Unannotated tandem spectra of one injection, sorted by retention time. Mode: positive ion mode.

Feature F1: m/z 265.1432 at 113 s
119.0854|3567 131.0857|4602 145.1010|6016 159.0806|5264 161.0963|5332 163.1118|4182 173.0957|7065 173.1324|5171
191.1064|9629 201.1274|10000 219.1380|6577 229.1222|6572 247.1328|9741 265.1419|8843

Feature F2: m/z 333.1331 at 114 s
95.0495|10000 109.0650|7212 121.0649|5059 137.0598|6694 149.0594|5820 151.0753|5220 161.0596|5630 173.0959|5498
179.0701|5361 185.0962|7378 199.1117|7866 213.0910|6162 227.1064|8950 333.1327|5605

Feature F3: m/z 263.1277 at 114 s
109.0651|3789 131.0855|7017 147.0803|6699 159.0804|9492 161.0959|10000 171.1167|4390 173.0958|3623 175.0753|5483
187.1115|9868 189.1272|7466 199.1117|6538 217.1220|5107 245.1175|3398 263.1285|7368

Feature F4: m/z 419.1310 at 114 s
141.0161|343 301.1039|2317 302.1087|887 357.1305|1497 358.1347|618 373.1244|611 375.1032|163 401.1205|6167
402.1244|2698 403.1265|148 419.1310|10000

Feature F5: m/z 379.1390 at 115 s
83.0130|4465 83.0495|2939 95.0494|6909 109.0650|2443 137.0596|3303 139.0388|10000 173.0961|2910 175.0753|2822
201.0900|2474 203.0700|7280 213.0912|3096 215.1063|3660 269.1164|3127 379.1383|5278

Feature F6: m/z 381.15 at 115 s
95.0495|9434 109.0650|4980 137.0596|4678 139.0388|10000 140.0421|5537 163.0753|4075 185.0960|4949 197.0960|4502
203.0700|6284 204.0734|8003 213.0912|4448 215.1068|4456 270.1196|4324 299.1270|4111

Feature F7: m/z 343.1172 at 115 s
69.0341|9136 95.0494|6201 185.0961|7300 189.0910|6211 211.1114|6797 213.0907|7563 227.1063|6968 237.0900|6318
251.1065|9727 255.1010|8804 269.1168|8057 279.1003|7427 297.1120|8750 343.1179|10000

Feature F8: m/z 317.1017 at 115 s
97.0651|3132 121.0650|3345 147.0439|10000 149.0591|3403 165.0545|5449 175.0387|4937 185.0957|2922 193.0495|3147
197.0960|6133 201.0912|3389 215.1070|3516 225.0910|3450 229.0861|3069 243.1008|3828

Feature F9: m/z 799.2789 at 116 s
301.1039|1018 357.1299|501 401.1206|1898 403.1366|7012 404.1407|738 419.1315|10000 420.1345|1172

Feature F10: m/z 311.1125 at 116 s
107.0857|3433 135.0804|7275 147.0802|3330 149.0963|3638 159.0804|2600 163.0752|10000 175.0753|8125 177.0911|4795
191.0703|7744 193.0858|2258 203.0704|2637 205.0861|6401 233.0806|2839 279.0864|6084

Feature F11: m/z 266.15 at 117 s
119.0856|889 131.0855|1105 135.1168|1409 145.1012|3572 146.1046|673 157.1012|1270 163.1116|3398 164.1151|781
173.0961|4617 174.0997|1221 191.1066|10000 192.1100|2356 201.1273|1288 247.1329|1072

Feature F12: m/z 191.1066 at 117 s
79.0547|1449 83.0496|1433 91.0547|1139 93.0703|3081 105.0702|1945 107.0858|3059 117.0701|2054 119.0857|4500
133.1013|1765 135.1168|5234 145.1012|10000 163.1117|3423 173.0960|1293 191.1066|5903

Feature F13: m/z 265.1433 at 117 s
105.0699|578 119.0855|770 131.0853|1041 135.1167|1260 145.1009|3281 157.1008|1143 163.1114|3259 173.0958|4724
191.1063|10000 192.1098|587 201.1271|1317 229.1219|611 247.1321|1294 265.1424|829

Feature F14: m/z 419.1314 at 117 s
301.1042|1632 312.2893|375 357.1293|560 401.1205|4114 419.1307|10000

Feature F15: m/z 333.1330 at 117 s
95.0495|10000 109.0649|4751 121.0647|6641 137.0594|5996 143.0856|4788 149.0594|5967 151.0749|4487 163.0750|4956
179.0702|6172 185.0963|4578 199.1119|6772 213.0915|5020 227.1068|6333 269.1178|4265

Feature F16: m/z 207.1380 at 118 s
67.0548|1575 95.0859|10000 105.0702|2047 107.0858|3083 119.0857|4326 121.1013|2866 123.0806|9302 133.1012|1898
147.1168|3096 149.0960|5132 161.1324|4077 165.1274|2181 189.1273|4536 207.1377|5303

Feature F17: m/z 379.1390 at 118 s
63.9359|3940 83.0134|3243 95.0495|6351 137.0597|3680 139.0390|10000 173.0963|3012 175.0749|3364 185.0961|2541
201.0914|3342 203.0704|5152 213.0905|3158 215.1066|2939 315.1222|2508 379.1433|6232

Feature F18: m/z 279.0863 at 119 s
73.0290|704 135.0804|2423 147.0803|5991 149.0960|2615 159.0802|870 161.0960|2404 163.0752|6465 175.0753|2676
177.0909|3696 187.0753|800 189.0909|977 191.0702|10000 192.0760|1049 205.0858|1001

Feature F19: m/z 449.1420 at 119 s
190.0542|260 199.0727|202 201.0186|201 250.0803|671 251.0845|923 369.1340|211 413.1192|269 431.1307|10000
432.1340|1295 436.6727|215 449.1405|5703

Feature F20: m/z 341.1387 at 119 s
137.0596|10000 175.0756|1431 187.0751|5391 189.0910|2900 217.0859|3425 231.0798|1370 263.1068|2703 270.0885|1676
271.0963|2144 276.0783|1411 279.1010|2583 291.1014|4568 296.1035|1772 323.1280|1414

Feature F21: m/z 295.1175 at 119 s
145.1012|2993 147.0804|3640 161.0959|7988 165.0547|3748 165.0911|4290 175.0751|2866 179.1063|3206 189.0909|10000
203.1066|8506 207.1015|3528 217.0861|3574 221.1171|5137 231.1017|2883 249.1122|3416

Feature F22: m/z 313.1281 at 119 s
99.0445|3313 121.0649|3171 137.0596|2571 145.1013|4814 149.0960|6450 151.0753|2590 161.0959|7251 173.0967|3196
175.0755|3813 177.0546|3789 189.0908|10000 191.1072|3230 217.0866|3145 245.0816|3164

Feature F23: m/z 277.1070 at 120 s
125.0597|1687 147.0804|2798 157.1011|2152 161.0959|2227 171.0803|1860 175.1118|1995 179.0702|2583 185.0959|2238
189.0909|10000 199.0753|1949 203.1066|3979 217.0859|2651 231.1013|2229 277.1068|2834

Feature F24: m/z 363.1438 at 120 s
95.0496|5273 97.0652|6382 105.0339|4294 107.0858|4089 149.0960|7241 163.0753|10000 177.0911|6255 191.0704|5767
205.0860|6621 213.0913|5513 225.1270|4170 235.1122|4194 253.1223|9448 363.1433|4067

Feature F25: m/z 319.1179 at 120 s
79.0548|2311 97.0652|3235 125.0599|3501 133.0649|2898 145.0648|2612 149.0599|2527 171.0440|5342 177.0546|10000
199.1120|2568 209.0963|3101 217.0497|9946 227.1067|5469 237.0914|2542 255.1013|2715

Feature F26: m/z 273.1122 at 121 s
95.0494|1201 97.0650|1232 121.0648|2815 137.0595|884 143.0854|1006 149.0595|10000 157.1008|679 181.1009|1010
185.0957|1405 199.1115|1935 209.0957|1472 213.0908|1023 227.1063|1632 273.1116|3379

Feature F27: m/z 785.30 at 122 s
359.1461|329 360.1486|267 373.1264|851 403.1361|10000 404.1394|7070 405.1495|5703 406.1518|447

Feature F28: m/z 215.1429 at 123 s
105.0701|1027 131.0855|1626 143.0854|812 145.1010|2441 155.0854|948 157.1011|1549 159.0803|2637 159.1165|1177
169.1011|1483 173.0959|7261 187.1116|1770 187.1478|1277 197.1323|1960 215.1427|10000

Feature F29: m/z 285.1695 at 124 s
71.0497|1321 119.0857|1654 121.0650|1433 133.1010|1991 143.0857|1603 145.1011|3335 147.0802|1351 161.0960|10000
161.1319|1338 163.1115|2020 175.1481|2189 185.1323|1833 203.1431|2808 221.1532|1759

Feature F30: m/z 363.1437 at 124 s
95.0495|4680 97.0652|6782 105.0337|4929 131.0854|4260 137.0595|4604 149.0959|7256 163.0752|9121 177.0905|5342
191.0701|5269 205.0854|6646 213.0912|5908 225.1271|4363 253.1224|10000 363.1421|5293

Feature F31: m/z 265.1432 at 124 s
97.0651|4536 105.0701|4001 109.0650|4473 131.0855|5908 143.0855|3640 145.1011|5269 159.0802|4358 161.0960|3940
173.0963|3765 173.1323|10000 191.1062|5112 201.1272|8174 219.1378|8667 247.1327|5020

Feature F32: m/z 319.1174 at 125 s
97.0650|786 137.0595|1141 149.0596|4883 151.0388|6714 171.0435|812 177.0544|10000 199.1120|825 209.0955|732
213.0908|1263 217.0493|1410 227.1062|1371 241.0858|1278 255.1003|773 273.1122|974

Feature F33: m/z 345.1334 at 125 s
147.0804|5122 175.0754|6045 185.0961|5015 203.0704|5908 211.1117|5522 213.0911|7402 225.1273|6055 249.0755|8745
253.1222|8608 271.1331|5312 281.1173|7051 299.1277|10000 327.1229|6260 345.1331|6509

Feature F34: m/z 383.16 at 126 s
83.0497|4443 95.0496|9600 97.0651|7036 109.0651|10000 110.0684|5376 125.0600|4675 135.0804|5093 136.0840|4705
137.0597|5996 138.0626|4448 163.0754|5063 164.0789|5151 214.0945|4766 254.1260|5210

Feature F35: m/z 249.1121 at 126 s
129.0700|2134 131.0856|3601 135.1169|6904 157.0651|2228 159.0804|7759 161.0961|2715 171.0805|1718 187.0754|5342
189.0911|3350 203.0703|2339 204.0779|3071 216.0778|1190 231.1015|2081 249.1122|10000

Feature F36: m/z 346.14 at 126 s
95.0495|5234 147.0804|5327 159.0804|5640 175.0754|6450 185.0961|5425 203.0702|6455 211.1117|6143 213.0912|6450
225.1272|5771 249.0755|10000 253.1222|8896 281.1171|6445 299.1278|8032 327.1227|5210

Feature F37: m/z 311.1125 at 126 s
119.0856|1515 131.0855|1285 147.0802|2004 159.0803|2405 175.0754|10000 179.0701|1289 187.0752|1543 189.0908|2327
203.0701|5181 217.0863|1155 230.0577|1276 231.0650|2175 235.0963|2059 245.0809|3047

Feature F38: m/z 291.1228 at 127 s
81.0705|4780 95.0495|5664 105.0703|3337 109.0651|6582 121.0649|5669 131.0856|3381 137.0597|10000 143.0860|3052
157.1012|3125 171.1167|3765 185.0962|3789 199.1118|9077 227.1065|3621 291.1225|3093

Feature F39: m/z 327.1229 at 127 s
95.0497|3621 185.0959|3445 197.0958|3369 211.1117|5015 213.0911|3953 225.1272|4597 235.1115|4915 239.1063|6064
253.1225|8081 263.1065|4077 281.1172|10000 283.1327|5903 299.1278|4543 327.1225|6060

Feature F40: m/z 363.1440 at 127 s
95.0495|6616 97.0652|9746 123.0442|5303 137.0597|6411 149.0961|5562 159.0806|4573 163.0754|10000 175.0754|5293
177.0910|8926 205.0862|5767 253.1222|4932 299.1277|7334 345.1324|5996 363.1424|6294

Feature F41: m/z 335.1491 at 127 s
83.0497|5020 95.0497|4817 97.0652|4004 99.0444|4583 107.0494|3296 111.0442|4521 121.0648|3655 129.0548|2942
147.0803|4170 149.0962|10000 159.0803|4995 203.1064|3296 231.1016|2957 271.1331|3430

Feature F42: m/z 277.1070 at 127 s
79.0548|4294 97.0652|4390 107.0495|3452 119.0857|2668 121.0650|4656 125.0599|3953 147.0805|10000 153.0545|3413
157.1012|6680 175.1116|3276 185.0960|7925 193.0860|5239 203.1066|2810 213.0911|4277

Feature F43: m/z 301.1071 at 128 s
159.0805|5948 173.0961|5593 185.0962|7033 197.0960|7622 199.1113|7713 209.0959|7434 211.1117|5816 213.0910|9686
215.1065|7727 227.1069|9993 237.0907|7238 255.1017|10000 255.1380|9819 301.1071|8926

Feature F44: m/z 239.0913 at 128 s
95.0496|4478 109.0651|2052 111.0443|2749 137.0599|3167 138.0677|2258 139.0389|3086 147.0807|1082 151.0754|1042
153.0546|1357 175.0757|1125 177.0546|1863 193.0860|6084 211.1124|1064 239.0896|10000

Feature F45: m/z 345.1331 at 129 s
147.0806|4683 159.0801|4712 175.0756|5498 185.0962|4597 187.0762|4668 203.0707|4756 213.0915|4956 225.1274|5967
249.0749|7583 253.1223|6963 281.1170|7881 299.1284|10000 327.1224|4783 345.1330|6494

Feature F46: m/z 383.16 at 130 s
79.0548|4380 95.0497|10000 96.0529|4277 97.0652|8008 109.0653|9717 110.0687|5205 125.0600|4097 135.0806|5342
137.0600|5308 164.0787|5117 186.0992|4478 194.0901|4109 214.0933|4519 254.1264|4670

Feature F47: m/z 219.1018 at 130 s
105.0703|1542 129.0702|1659 131.0857|3191 141.0699|1653 145.1013|2181 157.0650|1946 159.0806|3025 159.1169|2720
161.1324|1881 169.0648|1324 174.0676|4548 189.0911|10000 201.0911|3848 219.1017|4402

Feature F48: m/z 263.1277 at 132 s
105.0699|1353 119.0857|2292 143.0854|1720 147.0804|1735 161.0961|1566 171.1165|3596 175.0752|1652 189.0908|1879
189.1273|2156 199.1115|3403 217.1221|3904 245.0805|1462 245.1172|1818 263.1277|10000

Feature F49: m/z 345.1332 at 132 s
95.0495|5586 137.0596|5522 147.0803|7583 159.0803|5776 175.0752|7046 185.0961|6665 203.0702|7363 211.1116|6519
213.0910|7505 249.0753|7388 253.1222|10000 281.1165|7207 299.1273|9321 345.1331|7119

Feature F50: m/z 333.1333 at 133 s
95.0495|10000 105.0703|4817 109.0651|6108 121.0649|7212 137.0598|5986 149.0598|7207 151.0753|5015 157.1010|4985
163.0753|4932 171.1169|5103 185.0961|5366 199.1118|8833 227.1067|7676 333.1322|4614

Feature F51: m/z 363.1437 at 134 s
95.0495|6509 97.0651|10000 109.0649|5264 123.0440|4802 137.0597|5034 149.0959|9390 163.0751|9043 177.0907|8267
205.0858|5747 213.0915|5098 253.1218|5449 299.1271|5337 345.1331|7407 363.1435|9316

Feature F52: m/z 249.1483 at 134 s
69.0704|1643 95.0858|1752 97.0651|4128 105.0702|1231 107.0857|5107 119.0855|2062 135.0804|1476 145.1010|4033
161.0959|5508 161.1324|1586 175.1479|2362 185.1325|1195 203.1428|7227 249.1482|10000

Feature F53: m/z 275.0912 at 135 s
69.0704|860 79.0547|886 95.0494|2437 97.0651|4438 123.0440|5728 125.0598|1251 133.0283|7285 145.1010|950
151.0387|10000 161.0595|1344 173.0596|1956 173.0957|1304 201.0908|940 229.0855|920

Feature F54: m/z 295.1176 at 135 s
121.0650|1407 139.0753|3982 147.0805|1241 151.1117|9072 161.0961|2352 165.0546|10000 165.0910|1226 179.0704|1278
179.1064|1951 181.1222|1793 189.0909|2969 207.1015|7134 221.1170|2173 295.1174|3093

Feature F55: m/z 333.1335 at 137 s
95.0494|10000 105.0704|4812 109.0650|7310 121.0650|6328 137.0598|6333 143.0854|4492 149.0596|7256 151.0753|6606
157.1013|5127 161.0594|5278 179.0704|4387 185.0959|4719 199.1117|8115 227.1063|7183

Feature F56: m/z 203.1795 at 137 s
81.0704|977 93.0703|715 95.0859|2266 105.0702|3799 107.0859|1334 109.1014|1536 119.0857|3831 121.1013|1592
133.1012|2158 147.1168|10000 148.1200|710 161.1325|1940 175.1483|728 203.1794|8120

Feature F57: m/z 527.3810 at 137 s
96.0810|431 113.1074|411 114.0914|10000 132.1016|335 209.1645|849 227.1752|827 228.1591|4009 245.1855|905
322.2488|416 340.2591|631 341.2426|1858 358.2694|706 453.3428|344 454.3273|331

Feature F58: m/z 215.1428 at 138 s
105.0701|1135 119.0856|906 131.0855|1805 145.1011|2524 155.0854|1125 157.1009|1560 159.0804|1190 159.1163|932
173.0959|10000 174.0994|807 187.1117|817 187.1478|1193 197.1324|1914 215.1428|9634

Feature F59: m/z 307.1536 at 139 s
105.0701|2783 119.0856|1931 143.0854|8467 145.1014|3076 157.1012|3362 159.1167|10000 161.0960|8013 173.1322|5996
183.1166|2563 187.0745|2249 201.1273|3801 219.1379|2717 247.1325|5898 307.1514|6445

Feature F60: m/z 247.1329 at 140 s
105.0701|3218 119.0857|3699 131.0855|4451 143.0854|7031 145.1012|4182 159.0804|3193 159.1167|7021 161.0960|7046
173.1324|8096 183.1168|4268 187.0754|3545 201.1273|9453 229.1221|4851 247.1328|10000

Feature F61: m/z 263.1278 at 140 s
81.0704|3892 97.0652|2446 109.0650|7080 121.0648|2532 127.0754|3936 131.0855|10000 147.0804|4104 159.0804|4099
161.1326|2737 171.1165|2852 175.0753|2563 189.1273|5063 217.1218|2905 263.1276|5044

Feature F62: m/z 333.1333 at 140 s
63.9472|5601 95.0495|10000 109.0650|6382 121.0650|6455 133.0647|4604 137.0595|6392 143.0854|4673 149.0596|6143
151.0753|5010 159.0806|4641 161.0598|4802 163.0753|4866 199.1115|7646 227.1062|6689

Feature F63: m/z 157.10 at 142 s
64.9000|175 74.9382|184 91.0546|211 106.9924|835 115.0546|392 115.9645|556 125.0028|581 128.0622|409
129.0701|8237 130.0734|390 141.0698|327 142.0778|5479 143.0806|315 157.1013|10000

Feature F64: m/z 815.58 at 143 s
373.1804|88 423.4225|71 484.1367|76 492.1884|75 614.2033|78 815.5822|10000

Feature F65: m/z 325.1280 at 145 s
105.0700|4277 131.0852|4402 142.0775|5376 145.0645|3928 145.1011|9521 149.0961|4749 157.1010|7114 159.0804|6001
161.0960|3948 173.0958|9292 175.0756|4548 185.0965|4988 187.0749|4199 201.0907|10000

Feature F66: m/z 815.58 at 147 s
61.0532|74 73.0844|63 403.3507|61 423.2380|61 543.1180|71 641.7995|71 815.5803|10000

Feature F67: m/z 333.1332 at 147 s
95.0494|10000 105.0701|5215 109.0650|6763 121.0649|6274 137.0597|7305 143.0853|4912 149.0596|9004 151.0751|5659
157.1011|4568 159.0804|4209 185.0960|4868 199.1114|7681 227.1059|7451 333.1317|4866

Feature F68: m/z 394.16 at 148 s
95.0495|10000 109.0650|6577 121.0648|7466 137.0596|9717 143.0856|4504 149.0596|8501 151.0752|6001 157.1010|6152
161.0595|5273 163.0755|4692 171.1166|4385 185.0958|7715 199.1116|9414 227.1063|8003

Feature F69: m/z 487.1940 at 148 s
363.1191|629 379.1147|931 381.1303|547 382.1386|1981 383.1463|579 394.1386|2241 395.1427|258 397.1249|2323
398.1288|233 411.1399|430 412.1487|10000 413.1516|1091 457.1817|461 487.1940|3264

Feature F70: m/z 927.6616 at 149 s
927.6614|10000

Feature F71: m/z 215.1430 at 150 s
105.0701|2732 119.0857|2098 131.0855|6006 143.0856|1892 145.0648|1877 145.1011|7524 155.0854|1888 157.1010|2235
159.0803|2520 171.1168|1935 173.0960|6069 187.1480|5732 197.1323|3020 215.1429|10000

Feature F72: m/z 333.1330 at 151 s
95.0495|7510 105.0700|3052 109.0650|4536 121.0649|4885 137.0596|4739 149.0596|4775 151.0754|3347 157.1009|3015
161.0594|3535 177.0545|3542 185.0958|3484 199.1116|5586 227.1065|4705 333.1313|10000

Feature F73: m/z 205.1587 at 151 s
81.0703|1140 93.0703|1279 95.0859|1471 105.0701|2297 107.0858|1688 117.0700|1135 119.0857|1736 121.1013|1619
131.0855|4663 133.1011|2035 145.1011|10000 159.1167|1606 187.1478|3159 205.1585|3240

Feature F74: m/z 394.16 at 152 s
95.0495|9902 109.0650|9917 121.0651|8208 137.0597|9297 143.0856|5063 149.0598|10000 151.0756|7500 157.1010|5625
159.0807|6348 161.0597|5996 171.1169|5234 185.0961|6543 199.1116|9390 227.1061|9595

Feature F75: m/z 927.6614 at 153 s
927.6611|10000

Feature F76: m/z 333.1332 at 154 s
95.0494|9229 105.0701|4746 109.0650|6401 121.0649|7095 137.0596|8037 143.0852|4973 149.0596|7471 151.0752|5464
157.1011|4880 163.0750|4353 185.0961|4619 199.1115|10000 227.1061|6665 333.1315|4373

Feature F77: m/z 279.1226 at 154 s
69.0705|3186 93.0702|4355 107.0858|3289 109.0650|4690 121.0649|10000 121.1013|4673 147.0803|3345 149.0960|3462
159.1167|8916 177.1272|7642 187.1116|4861 205.1222|5562 215.1067|3359 233.1172|3750

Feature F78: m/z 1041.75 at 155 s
1040.7461|8774 1041.7487|10000

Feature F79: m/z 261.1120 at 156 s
69.0704|3455 97.0651|3384 107.0493|3062 121.0647|4705 137.0596|4419 147.0802|3689 159.1166|5337 177.1271|7856
187.1115|3743 205.1221|4441 215.1064|4387 219.1011|3745 233.1169|10000 261.1112|4326

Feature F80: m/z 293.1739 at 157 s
81.0704|3726 131.0855|7656 145.1010|7920 147.1166|5054 157.1013|2937 159.1167|3494 173.0960|6226 175.1480|5444
187.1121|2988 187.1480|5977 215.1429|10000 233.1535|2844 275.1643|5229 293.1715|8540

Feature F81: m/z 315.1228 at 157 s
95.0495|3335 153.0182|3484 163.0755|6934 181.1011|2712 185.0960|4397 199.1118|5347 209.0960|3376 213.0907|3450
227.1066|7139 229.1223|4595 255.1014|3152 269.1169|3745 271.1328|3450 315.1229|10000

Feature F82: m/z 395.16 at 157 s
95.0496|9912 109.0650|7979 121.0651|7212 137.0598|8599 138.0632|5093 149.0597|10000 150.0632|6450 182.1046|5366
185.0957|5498 186.0994|6582 199.1119|6782 200.1150|9751 227.1059|5347 228.1101|8667

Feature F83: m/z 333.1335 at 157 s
95.0497|10000 109.0652|7056 121.0651|7080 137.0600|5952 143.0858|4458 149.0600|8652 151.0755|5327 157.1014|4443
161.0599|5146 163.0756|4055 179.0705|4211 185.0965|5044 199.1119|8296 227.1070|6880

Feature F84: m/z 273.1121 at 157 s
95.0496|2068 97.0653|1453 121.0651|3765 137.0599|1899 143.0856|1305 149.0599|10000 157.1013|1333 181.1013|1454
185.0963|2324 199.1121|2820 209.0964|1520 213.0912|1610 227.1066|2842 273.1126|4539

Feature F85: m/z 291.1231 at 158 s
95.0496|5151 121.0650|5283 143.0857|3857 149.0598|10000 157.1013|4307 159.0807|3828 171.1169|4070 185.0962|7329
199.1118|9453 213.0908|4148 227.1068|9902 229.1222|3689 245.1176|3604 255.1017|3582

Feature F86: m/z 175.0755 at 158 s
91.0547|6777 105.0702|876 107.0496|1074 115.0545|1199 117.0702|2214 119.0858|2233 129.0701|552 132.0572|2590
133.1013|710 135.0805|521 147.0805|10000 148.0837|529 160.0520|1613 175.0755|6206

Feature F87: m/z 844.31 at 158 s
355.1151|250 415.1365|10000 416.1403|2761 417.1444|211 433.0920|216 433.1473|4541 434.1493|1267

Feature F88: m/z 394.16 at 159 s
95.0494|10000 109.0649|7217 114.0913|7036 121.0648|7466 137.0594|6851 149.0594|9478 157.1005|5391 161.0594|5576
179.0700|4885 181.0999|5093 185.0957|7773 199.1113|9009 227.1067|9150 273.1116|4524

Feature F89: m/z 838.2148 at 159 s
165.9709|2260 183.9815|8281 194.0022|1089 207.0096|5044 208.0173|1238 211.9762|4795 222.0337|1097 236.0128|10000
251.0000|1268 252.0074|1238 262.9998|1198 271.0412|2428 299.0353|2766 317.0476|1283

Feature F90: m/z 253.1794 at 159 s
107.0857|848 111.0806|1472 119.0855|1055 133.1008|1087 159.1167|974 161.0958|706 175.1116|1020 175.1479|777
177.1271|7109 205.1583|1276 217.1585|1235 235.1689|10000 236.1719|844 253.1782|833

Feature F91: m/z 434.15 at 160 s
96.0811|336 114.0915|3308 163.0757|204 209.1644|266 228.1576|270 271.1300|607 355.1150|842 371.1459|302
415.1362|10000 416.1397|4792 417.1433|514 434.1490|828

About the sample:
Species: Euphorbiaceae
Acquired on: Q-Exactive Plus
Preparation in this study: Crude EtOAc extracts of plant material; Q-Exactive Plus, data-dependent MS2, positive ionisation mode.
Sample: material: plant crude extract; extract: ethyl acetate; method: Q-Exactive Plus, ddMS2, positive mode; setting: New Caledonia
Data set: New Caledonian Euphorbiaceae part1
Tags: euphorbiaceae, new-caledonia
